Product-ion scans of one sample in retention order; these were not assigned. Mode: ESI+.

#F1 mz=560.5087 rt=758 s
{"msms": {"81.035": 1, "118.088": 1, "213.150": 1, "265.281": 1, "267.196": 2, "273.191": 1, "284.260": 1, "299.283": 1, "310.312": 2, "331.231": 1, "438.263": 1, "447.294": 1, "488.225": 1, "553.381": 1, "558.425": 1, "558.785": 1, "558.949": 1, "560.504": 100}}

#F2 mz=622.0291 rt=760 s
{"msms": {"81.070": 6, "87.042": 6, "146.001": 6, "150.054": 6, "261.220": 6, "263.255": 8, "264.275": 14, "277.174": 6, "292.963": 8, "393.971": 10, "520.520": 6, "573.348": 8, "603.583": 6, "604.605": 13, "618.482": 9, "619.364": 69, "620.386": 21, "622.029": 100}}

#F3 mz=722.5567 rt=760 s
{"msms": {"87.044": 1, "157.119": 1, "175.136": 1, "184.074": 16, "185.074": 2, "233.180": 1, "353.902": 1, "363.272": 1, "364.243": 1, "664.478": 1, "667.481": 1, "685.437": 2, "718.580": 1, "719.580": 3, "719.992": 1, "720.493": 1, "720.589": 3, "722.555": 100}}

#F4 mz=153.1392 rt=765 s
{"msms": {"127.064": 14, "153.139": 100}}

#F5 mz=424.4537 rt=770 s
{"msms": {"87.049": 6, "169.056": 3, "173.173": 2, "179.003": 3, "184.075": 3, "189.930": 3, "200.205": 5, "217.063": 3, "244.262": 8, "274.044": 3, "302.073": 2, "321.677": 3, "342.883": 3, "357.686": 3, "394.343": 3, "422.242": 4, "422.760": 2, "424.452": 100}}

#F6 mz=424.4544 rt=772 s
{"msms": {"92.064": 2, "97.099": 3, "173.010": 2, "200.203": 6, "213.042": 2, "228.230": 4, "244.268": 4, "245.196": 3, "256.261": 4, "258.003": 4, "267.234": 3, "337.173": 3, "339.156": 3, "341.162": 3, "418.248": 3, "422.271": 5, "422.764": 3, "424.452": 100}}

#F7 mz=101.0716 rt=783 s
{"msms": {"98.007": 22, "101.072": 100}}

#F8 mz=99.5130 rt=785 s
{"msms": {"88.006": 41, "89.004": 9, "94.942": 11, "97.011": 100, "98.008": 28}}

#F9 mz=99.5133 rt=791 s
{"msms": {"88.001": 56, "89.952": 30, "97.010": 100, "97.028": 23, "98.009": 51}}

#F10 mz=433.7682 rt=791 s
{"msms": {"86.096": 35, "125.001": 43, "131.002": 21, "148.994": 29, "153.993": 27, "163.019": 44, "167.005": 24, "171.034": 28, "174.993": 20, "181.029": 35, "184.074": 44, "199.006": 27, "223.028": 28, "229.038": 36, "358.171": 21, "361.167": 100, "385.163": 23, "404.749": 29}}

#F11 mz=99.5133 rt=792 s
{"msms": {"88.005": 31, "89.004": 12, "97.011": 100, "98.009": 36}}

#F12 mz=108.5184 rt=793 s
{"msms": {"92.950": 9, "96.012": 12, "97.012": 18, "98.015": 100, "101.012": 14, "105.019": 15, "106.017": 51}}

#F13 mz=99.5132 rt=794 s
{"msms": {"74.934": 6, "76.932": 2, "79.000": 8, "87.976": 3, "88.005": 26, "88.023": 6, "97.010": 100, "98.008": 22}}

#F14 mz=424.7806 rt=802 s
{"msms": {"83.035": 7, "124.999": 6, "184.072": 7, "240.106": 6, "331.209": 8, "332.221": 6, "343.196": 100, "344.199": 14, "345.206": 6, "361.206": 43, "362.201": 8, "386.762": 9, "393.127": 6, "395.772": 7, "403.763": 6, "416.310": 9, "419.257": 7, "424.778": 67}}

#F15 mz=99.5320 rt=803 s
{"msms": {"78.941": 9, "79.020": 75, "87.004": 17, "87.910": 17, "88.025": 58, "96.009": 74, "97.012": 100, "97.029": 90, "98.008": 16}}

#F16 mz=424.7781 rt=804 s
{"msms": {"86.099": 16, "88.040": 7, "118.924": 7, "124.999": 10, "163.016": 28, "198.973": 9, "211.064": 8, "331.214": 16, "343.195": 100, "344.199": 11, "361.201": 54, "362.211": 22, "365.829": 9, "376.918": 8, "386.771": 12, "395.770": 8, "414.311": 9, "422.788": 9}}

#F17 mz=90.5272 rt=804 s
{"msms": {"78.002": 11, "79.018": 57, "87.004": 38, "87.063": 8, "88.003": 13, "88.024": 100}}

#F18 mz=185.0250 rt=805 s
{"msms": {"84.960": 41, "98.986": 21, "114.956": 18, "116.973": 32, "117.981": 100, "119.979": 14, "126.964": 20, "127.979": 35, "135.993": 25, "143.959": 22, "144.988": 16, "146.963": 16, "155.970": 17, "161.970": 75, "163.969": 63, "178.991": 20, "179.983": 72, "181.953": 23}}

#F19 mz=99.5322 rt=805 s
{"msms": {"74.929": 6, "87.004": 27, "87.881": 5, "87.985": 4, "88.006": 12, "88.024": 50, "90.948": 4, "91.010": 6, "94.939": 8, "96.011": 27, "97.011": 100, "98.030": 8}}

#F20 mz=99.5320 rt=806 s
{"msms": {"79.001": 21, "87.005": 23, "88.007": 53, "88.023": 79, "96.010": 91, "97.009": 100, "97.030": 20, "98.008": 41}}

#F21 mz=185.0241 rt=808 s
{"msms": {"84.946": 13, "84.963": 20, "113.962": 15, "115.011": 15, "117.980": 100, "119.969": 14, "143.962": 19, "143.992": 26, "146.957": 13, "160.980": 19, "161.971": 62, "162.010": 20, "163.942": 28, "163.968": 15, "179.976": 34, "180.013": 23, "180.983": 15, "181.952": 38}}

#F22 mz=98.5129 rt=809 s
{"msms": {"86.009": 9, "87.005": 74, "89.007": 2, "95.014": 15, "96.011": 100, "97.008": 17}}

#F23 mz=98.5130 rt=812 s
{"msms": {"77.999": 6, "87.006": 100, "88.952": 3, "90.950": 7, "96.010": 80, "96.121": 3, "97.010": 21}}

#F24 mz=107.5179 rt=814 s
{"msms": {"84.018": 36, "86.007": 100, "87.003": 11, "88.931": 19, "88.954": 17, "93.021": 50, "95.010": 48, "99.013": 28}}

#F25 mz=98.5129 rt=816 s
{"msms": {"78.000": 1, "82.994": 2, "86.009": 7, "87.005": 100, "87.122": 1, "88.023": 4, "89.966": 2, "90.012": 2, "95.010": 2, "96.010": 81}}

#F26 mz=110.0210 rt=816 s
{"msms": {"78.000": 5, "82.998": 1, "86.005": 8, "87.005": 100, "89.011": 1, "90.948": 2, "95.012": 1, "95.974": 2, "96.009": 77, "97.008": 2, "98.015": 14, "99.014": 30, "105.015": 7, "106.016": 2, "107.021": 3, "110.019": 5}}

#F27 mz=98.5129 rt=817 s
{"msms": {"78.000": 8, "82.996": 2, "83.087": 2, "86.009": 5, "87.005": 100, "88.007": 4, "90.008": 2, "90.949": 7, "95.012": 1, "96.011": 92, "97.009": 4}}

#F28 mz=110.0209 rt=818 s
{"msms": {"78.000": 9, "86.008": 6, "87.005": 100, "87.064": 1, "88.004": 2, "90.949": 2, "95.013": 9, "96.010": 77, "97.011": 2, "98.015": 12, "98.986": 1, "99.015": 29, "99.950": 5, "105.016": 8, "106.017": 3, "107.020": 2, "108.019": 3, "110.021": 7}}

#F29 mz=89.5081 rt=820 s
{"msms": {"77.997": 2, "79.018": 1, "86.010": 4, "87.005": 100, "87.102": 1}}

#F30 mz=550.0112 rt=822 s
{"msms": {"113.964": 5, "115.961": 27, "133.969": 25, "247.933": 7, "266.926": 4, "321.931": 6, "341.938": 4, "441.442": 3, "470.978": 6, "526.494": 13, "526.994": 100, "527.497": 25, "527.990": 12, "528.993": 3, "537.003": 5, "537.504": 5, "537.993": 9, "538.501": 20}}

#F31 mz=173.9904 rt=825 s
{"msms": {"84.959": 14, "131.928": 8, "132.004": 19, "141.962": 13, "146.995": 10, "149.943": 53, "149.985": 18, "150.016": 100, "151.014": 12, "151.937": 20, "153.959": 8, "154.967": 20, "155.973": 13, "157.120": 9, "160.986": 11, "162.005": 9, "170.001": 8, "170.948": 8}}

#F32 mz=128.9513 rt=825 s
{"msms": {"78.998": 10, "79.021": 9, "100.065": 12, "108.960": 29, "111.969": 15, "114.974": 100, "115.020": 10, "117.000": 13, "118.946": 18, "119.004": 13, "119.952": 10, "120.024": 13, "124.976": 10, "128.950": 51}}

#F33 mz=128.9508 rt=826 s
{"msms": {"97.007": 10, "100.941": 7, "104.957": 8, "114.973": 51, "115.959": 6, "116.971": 7, "117.002": 15, "117.960": 9, "117.981": 15, "118.945": 8, "118.962": 16, "119.003": 7, "119.965": 9, "121.967": 7, "128.952": 100}}

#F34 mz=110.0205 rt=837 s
{"msms": {"78.002": 6, "78.998": 4, "87.006": 83, "88.003": 3, "89.887": 2, "90.947": 4, "95.012": 3, "95.980": 2, "96.011": 100, "97.011": 13, "98.014": 3, "99.014": 26, "99.121": 3, "104.958": 2, "105.016": 10, "106.014": 3, "108.022": 5, "110.022": 13}}

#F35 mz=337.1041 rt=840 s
{"msms": {"117.997": 9, "133.094": 15, "169.032": 8, "188.029": 7, "239.955": 8, "241.184": 8, "242.876": 8, "246.941": 9, "256.791": 8, "269.956": 10, "270.855": 10, "284.904": 12, "302.895": 9, "305.870": 8, "305.986": 12, "319.283": 9, "331.160": 7, "337.103": 100}}

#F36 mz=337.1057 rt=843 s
{"msms": {"115.962": 12, "140.149": 10, "201.864": 12, "218.982": 13, "230.893": 12, "233.032": 14, "238.017": 11, "242.942": 10, "254.913": 12, "265.909": 12, "266.829": 11, "267.980": 16, "287.158": 10, "309.956": 11, "315.382": 19, "325.970": 12, "335.167": 37, "337.104": 100}}

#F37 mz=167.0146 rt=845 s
{"msms": {"84.961": 100, "87.030": 6, "95.976": 11, "102.970": 15, "117.932": 8, "122.969": 11, "123.981": 7, "125.994": 15, "131.974": 11, "143.997": 17, "151.093": 12, "154.938": 12, "162.007": 24}}

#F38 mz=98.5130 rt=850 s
{"msms": {"78.002": 23, "82.998": 9, "86.983": 11, "87.005": 62, "96.011": 100}}

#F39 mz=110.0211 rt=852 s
{"msms": {"78.003": 7, "86.004": 4, "86.970": 3, "87.006": 100, "87.092": 3, "88.006": 3, "90.948": 3, "95.012": 7, "96.010": 58, "97.013": 4, "98.016": 7, "99.014": 21, "105.015": 11, "106.014": 6}}

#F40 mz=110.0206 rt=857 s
{"msms": {"78.001": 16, "81.998": 3, "86.920": 5, "87.005": 100, "88.005": 3, "88.023": 3, "90.904": 4, "94.990": 3, "95.003": 3, "95.030": 3, "95.935": 4, "96.011": 73, "97.009": 7, "99.014": 28, "99.948": 2, "100.011": 3, "105.013": 3, "110.020": 3}}

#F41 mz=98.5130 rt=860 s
{"msms": {"79.503": 8, "87.004": 51, "96.011": 28, "96.111": 5, "98.512": 100}}

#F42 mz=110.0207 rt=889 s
{"msms": {"87.005": 99, "96.011": 100, "97.008": 11, "99.012": 9, "105.015": 11, "108.020": 11}}

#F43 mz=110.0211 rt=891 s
{"msms": {"86.011": 9, "87.004": 100, "95.016": 8, "96.012": 26, "96.134": 10, "99.014": 53, "106.016": 8, "108.024": 8}}

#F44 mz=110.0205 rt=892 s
{"msms": {"78.004": 13, "87.006": 100, "88.004": 9, "95.996": 10, "96.011": 65, "99.013": 59, "105.014": 13}}

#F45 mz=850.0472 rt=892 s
{"msms": {"135.003": 10, "185.954": 9, "245.934": 13, "319.933": 10, "359.938": 8, "370.901": 8, "432.945": 8, "560.924": 8, "565.977": 10, "675.986": 12, "676.363": 9, "711.926": 8, "713.905": 8, "717.571": 11, "757.544": 9, "807.996": 100, "808.975": 9, "850.051": 57}}

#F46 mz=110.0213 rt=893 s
{"msms": {"78.003": 13, "87.005": 88, "88.025": 10, "96.010": 100, "97.010": 10, "99.013": 11}}

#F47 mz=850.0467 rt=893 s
{"msms": {"123.055": 6, "299.925": 8, "367.740": 7, "367.808": 5, "385.454": 5, "543.983": 6, "583.962": 5, "601.912": 6, "623.318": 7, "675.992": 11, "694.011": 7, "709.983": 6, "732.970": 6, "775.805": 5, "807.997": 100, "808.963": 9, "809.008": 22, "850.055": 24}}

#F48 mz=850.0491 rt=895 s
{"msms": {"275.861": 8, "299.932": 8, "315.984": 8, "325.330": 11, "347.952": 9, "431.956": 17, "563.977": 12, "573.031": 8, "579.377": 9, "675.869": 8, "675.988": 25, "695.982": 9, "734.788": 11, "807.883": 15, "807.998": 100, "808.932": 14, "809.000": 16, "850.053": 73}}

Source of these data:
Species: Mus musculus
Mass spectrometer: maXis
Study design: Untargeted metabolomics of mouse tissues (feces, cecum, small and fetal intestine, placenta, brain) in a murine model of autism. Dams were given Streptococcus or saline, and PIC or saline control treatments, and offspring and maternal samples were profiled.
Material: placenta
Treatment: control with PIC
Project: CalTech murine model autism study
Tags: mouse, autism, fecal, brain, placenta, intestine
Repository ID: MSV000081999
